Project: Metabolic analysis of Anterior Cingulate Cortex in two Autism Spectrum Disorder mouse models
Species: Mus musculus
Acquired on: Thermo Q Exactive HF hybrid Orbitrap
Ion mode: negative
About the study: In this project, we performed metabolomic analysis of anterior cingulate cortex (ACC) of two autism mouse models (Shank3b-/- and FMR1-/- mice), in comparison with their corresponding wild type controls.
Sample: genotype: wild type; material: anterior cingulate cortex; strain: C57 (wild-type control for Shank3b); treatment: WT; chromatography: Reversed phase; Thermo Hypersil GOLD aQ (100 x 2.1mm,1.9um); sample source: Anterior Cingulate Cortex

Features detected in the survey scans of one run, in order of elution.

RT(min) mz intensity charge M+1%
7.04 116.929 1.3e7 - -
7.22 130.945 1.3e6 - -
8.44 130.945 1.7e6 1 1
8.52 130.945 1.7e6 - -
8.58 130.945 1.8e6 - -
8.77 130.945 1.9e6 - -
8.92 1240.120 2.3e6 - -
8.92 1240.371 1.3e6 1 6
8.93 1239.619 3.1e6 1 26
8.93 1239.368 2.3e6 2 127
8.94 116.929 1.3e7 - -
8.94 115.921 1.8e7 - -
8.94 149.061 8.8e6 1 9
8.94 130.945 2.2e6 - -
8.94 100.934 1.3e6 - -
9.25 130.945 2.1e6 - -
9.62 116.929 1.4e7 - -
9.63 100.934 1.5e6 - -
9.64 130.945 2.5e6 - -
9.73 116.929 1.3e7 - -
9.88 130.945 2.4e6 - -
9.93 200.860 5.3e6 - -
9.95 116.929 1.2e7 - -
10.08 100.934 1.4e6 - -
10.10 130.945 2.5e6 - -
10.13 100.934 1.5e6 - -
10.15 116.929 1.2e7 - -
10.26 130.945 2.5e6 - -
10.30 116.929 1.2e7 - -
10.48 100.934 1.5e6 - -
10.63 116.929 1.2e7 - -
10.63 130.945 2.6e6 - -
10.77 143.108 1.4e6 1 9
10.80 242.177 2.9e6 1 13
10.81 116.929 1.3e7 - -
10.94 116.929 1.3e7 - -
11.07 130.945 2.6e6 - -
11.18 116.929 1.4e7 - -
11.21 130.945 2.8e6 - -
11.21 100.934 1.7e6 - -
